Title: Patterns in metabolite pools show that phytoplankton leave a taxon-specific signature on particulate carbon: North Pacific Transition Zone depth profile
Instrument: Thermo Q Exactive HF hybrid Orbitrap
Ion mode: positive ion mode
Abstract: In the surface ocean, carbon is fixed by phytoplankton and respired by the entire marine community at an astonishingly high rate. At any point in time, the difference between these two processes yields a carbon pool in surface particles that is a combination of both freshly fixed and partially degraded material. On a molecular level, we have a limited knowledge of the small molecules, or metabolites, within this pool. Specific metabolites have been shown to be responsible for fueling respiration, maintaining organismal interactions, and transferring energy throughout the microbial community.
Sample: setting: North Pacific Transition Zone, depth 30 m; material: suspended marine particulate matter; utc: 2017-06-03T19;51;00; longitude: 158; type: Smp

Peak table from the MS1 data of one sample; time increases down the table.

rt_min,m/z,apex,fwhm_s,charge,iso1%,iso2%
1.77,211.097,1.1e5,5,-,-,-
1.77,220.133,8.6e4,9,-,-,-
1.77,356.280,7.8e4,114,-,-,-
1.77,105.034,7.4e4,9,-,-,-
1.77,389.194,6.8e4,15,-,-,-
1.77,89.060,6.6e4,4,-,-,-
1.77,169.122,5.8e4,20,-,-,-
1.77,428.263,5.6e4,25,-,-,-
1.78,329.207,3.2e5,7,1,18,-
1.78,197.117,2.0e5,6,-,-,-
1.78,223.133,8.2e4,10,-,-,-
1.78,344.254,6.8e4,8,-,-,-
1.80,349.201,1.7e5,20,1,21,-
1.80,223.097,7.8e4,7,-,-,-
1.81,198.185,4.3e5,7,1,9,-
1.81,149.023,3.1e5,10,-,-,-
1.81,183.102,1.2e5,7,-,-,-
1.81,97.065,8.9e4,20,-,-,-
1.81,158.075,8.5e4,4,-,-,-
1.81,163.112,8.3e4,16,-,-,-
1.81,299.124,6.1e4,4,-,-,-
1.81,130.123,6.1e4,81,-,-,-
1.81,137.096,5.9e4,20,-,-,-
1.81,179.118,4.8e4,31,-,-,-
1.81,166.975,4.8e4,24,-,-,-
1.81,123.117,4.5e4,21,-,-,-
1.83,194.154,1.0e5,7,-,-,-
1.83,109.102,1.0e5,48,-,-,-
1.83,179.128,7.7e4,4,-,-,-
1.83,218.139,5.5e4,6,-,-,-
1.83,150.091,4.9e4,33,-,-,-
1.85,172.133,1.6e5,21,-,-,-
1.85,520.333,8.3e4,7,-,-,-
1.85,191.107,7.5e4,9,-,-,-
1.85,209.117,6.7e4,9,-,-,-
1.85,331.165,5.4e4,7,-,-,-
1.85,261.149,5.3e4,7,-,-,-
1.85,358.222,5.2e4,12,-,-,-
1.85,403.321,4.5e4,6,-,-,-
1.86,375.290,4.6e5,7,1,24,-
1.86,99.092,4.3e5,5,-,-,-
1.86,184.170,3.5e5,7,-,-,-
1.86,476.307,1.8e5,7,-,-,-
1.86,419.317,1.2e5,7,-,-,-
1.86,313.155,1.1e5,7,-,-,-
1.86,380.246,1.1e5,8,-,-,-
1.86,279.159,1.0e5,25,-,-,-
1.86,591.333,7.3e4,7,-,-,-
1.86,251.103,7.2e4,5,-,-,-
1.88,432.280,3.5e5,7,1,18,-
1.88,269.113,2.2e5,6,-,-,-
1.88,370.259,1.7e5,7,1,25,-
1.88,285.144,9.8e4,5,-,-,-
1.88,203.139,5.8e4,7,-,-,-
1.88,400.233,5.8e4,17,-,-,-
1.88,141.091,5.2e4,9,-,-,-
1.88,91.030,5.1e4,30,-,-,-
1.88,244.154,4.8e4,8,-,-,-
1.88,222.149,4.3e4,29,-,-,-
1.89,193.144,2.6e5,6,-,-,-
1.89,297.206,1.4e5,7,-,-,-
1.89,210.170,1.3e5,6,-,-,-
1.89,279.195,6.6e4,7,-,-,-
1.89,243.207,5.9e4,83,-,-,-
1.89,211.108,5.1e4,7,-,-,-
1.91,223.108,1.9e5,7,-,-,-
1.91,152.128,1.3e5,9,-,-,-
1.91,330.239,1.0e5,9,-,-,-
1.91,247.133,9.3e4,19,-,-,-
1.91,181.097,8.5e4,13,-,-,-
1.91,224.085,7.2e4,5,-,-,-
1.91,268.111,6.8e4,5,-,-,-
1.91,162.037,6.7e4,5,-,-,-
1.91,252.117,6.6e4,5,-,-,-
1.91,149.071,6.6e4,10,-,-,-
1.91,137.006,6.4e4,5,-,-,-
1.91,240.111,5.4e4,5,-,-,-
1.91,227.128,4.4e4,9,-,-,-
1.92,142.098,2.1e5,6,-,-,-
1.92,162.091,9.6e4,12,-,-,-
1.94,191.031,2.9e5,5,-,-,-
1.94,283.165,1.0e5,11,-,-,-
1.94,518.296,5.9e4,6,-,-,-
1.94,262.144,5.1e4,16,-,-,-
1.94,91.095,5.0e4,109,-,-,-
1.95,327.201,1.3e5,6,1,25,-
1.95,523.252,8.8e4,8,-,-,-
1.95,321.206,5.5e4,5,-,-,-
1.95,364.248,5.4e4,5,-,-,-
1.95,483.259,5.2e4,7,-,-,-
1.95,315.158,5.0e4,29,-,-,-
1.97,506.318,5.8e4,7,-,-,-
1.97,196.133,5.4e4,15,-,-,-
1.97,169.086,5.3e4,10,-,-,-
1.98,270.108,1.8e5,7,-,-,-
1.98,462.291,1.4e5,7,-,-,-
1.98,456.274,8.2e4,8,-,-,-
1.98,221.897,7.7e4,128,-,-,-
1.98,376.223,6.8e4,9,-,-,-
1.98,408.274,5.6e4,7,-,-,-
1.98,181.122,5.2e4,7,-,-,-
1.98,318.170,4.9e4,18,-,-,-
1.98,350.207,4.6e4,4,-,-,-
1.98,339.921,4.4e4,10,-,-,-
2.00,283.175,3.6e5,6,1,14,-
2.00,267.168,6.1e4,8,-,-,-
2.00,274.151,5.0e4,28,-,-,-
2.00,209.139,4.8e4,13,-,-,-
2.01,192.160,2.6e5,7,-,-,-
2.01,143.107,1.7e5,6,-,-,-
2.03,96.081,1.9e5,11,-,-,-
2.03,316.223,1.3e5,14,-,-,-
2.03,305.244,1.3e5,6,-,-,-
2.03,148.076,1.1e5,7,-,-,-
2.03,156.102,1.0e5,10,-,-,-
2.03,298.165,7.6e4,13,-,-,-
2.03,289.249,7.1e4,4,-,-,-
2.03,566.309,5.9e4,8,-,-,-
2.03,357.098,5.8e4,23,-,-,-
2.03,180.175,5.2e4,5,-,-,-
2.03,539.246,5.2e4,6,-,-,-
2.03,124.112,4.6e4,21,-,-,-
2.05,134.064,3.6e5,6,-,-,-
2.05,418.265,2.0e5,7,1,18,-
2.05,342.239,1.3e5,11,-,-,-
2.05,167.107,1.3e5,12,-,-,-
2.05,312.129,1.1e5,6,-,-,-
2.05,297.127,7.0e4,10,-,-,-
2.05,185.117,6.8e4,13,-,-,-
2.05,413.276,5.6e4,11,-,-,-
2.05,317.150,5.1e4,9,-,-,-
2.05,148.097,5.0e4,34,-,-,-
2.05,344.243,4.8e4,4,-,-,-
2.05,657.255,4.7e4,27,-,-,-
2.06,180.102,1.8e5,7,-,-,-
2.06,285.181,4.7e4,25,-,-,-
2.08,138.091,6.5e4,24,-,-,-
2.08,195.113,4.5e4,20,-,-,-
2.09,328.150,4.5e4,6,-,-,-
2.09,134.118,4.4e4,32,-,-,-
2.09,272.150,4.3e4,9,-,-,-
2.11,374.239,2.7e5,6,1,18,-
2.11,322.847,2.5e5,120,-,-,-
2.11,206.129,9.3e4,14,-,-,-
2.11,357.212,8.8e4,4,-,-,-
2.11,414.989,6.5e4,27,-,-,-
2.11,456.885,6.1e4,82,-,-,-
2.11,285.030,5.3e4,30,-,-,-
2.11,133.105,4.9e4,28,-,-,-
2.11,101.108,4.5e4,35,-,-,-
2.11,445.666,4.4e4,13,-,-,-
2.12,152.128,1.3e5,6,-,-,-
2.12,117.103,9.9e4,6,-,-,-
2.12,453.344,9.5e4,10,-,-,-
2.12,424.186,6.4e4,68,-,-,-
2.12,219.113,5.6e4,5,-,-,-
2.12,362.207,5.1e4,13,-,-,-
2.12,387.260,4.7e4,19,-,-,-
2.14,402.137,5.2e4,5,-,-,-
2.14,253.191,4.5e4,7,-,-,-
2.15,385.110,2.9e5,6,-,-,-
2.15,196.108,1.6e5,8,-,-,-
2.15,194.886,1.0e5,125,-,-,-
2.15,352.165,6.5e4,11,-,-,-
2.15,307.154,5.3e4,5,-,-,-
2.15,474.230,4.7e4,7,-,-,-
2.15,360.195,4.3e4,5,-,-,-
2.17,433.213,2.2e5,7,1,35,-
2.17,302.196,2.0e5,6,-,-,-
2.17,326.844,1.7e5,116,-,-,-
2.17,133.086,1.4e5,5,-,-,-
2.17,177.113,1.2e5,13,-,-,-
2.17,313.186,1.1e5,6,-,-,-
2.17,399.260,9.8e4,14,-,-,-
2.17,472.282,9.0e4,9,-,-,-
2.17,346.234,8.8e4,17,-,-,-
2.17,89.060,8.7e4,5,-,-,-
2.17,155.118,7.8e4,19,-,-,-
2.17,174.113,5.7e4,9,-,-,-
2.17,340.259,5.6e4,5,-,-,-
2.17,219.124,4.7e4,9,-,-,-
2.17,458.297,4.7e4,12,-,-,-
2.17,417.271,4.4e4,11,-,-,-
2.18,330.212,1.7e5,5,-,-,-
2.18,458.883,6.6e4,25,-,-,-
2.18,534.291,6.3e4,9,-,-,-
2.18,281.888,6.1e4,115,-,-,-
2.18,312.910,5.2e4,25,-,-,-
2.20,324.846,3.4e5,120,-,-,-
2.20,318.181,2.8e5,9,-,-,-
2.20,212.164,1.6e5,5,-,-,-
2.20,230.175,1.5e5,5,-,-,-
2.20,142.086,1.4e5,210,-,-,-
2.20,524.322,7.7e4,9,-,-,-
2.20,134.060,6.6e4,4,-,-,-
2.20,445.274,4.9e4,36,-,-,-
2.20,207.018,4.6e4,41,-,-,-
2.21,91.055,4.5e5,17,-,-,-
2.21,137.096,3.3e5,12,-,-,-
2.21,257.113,2.0e5,6,-,-,-
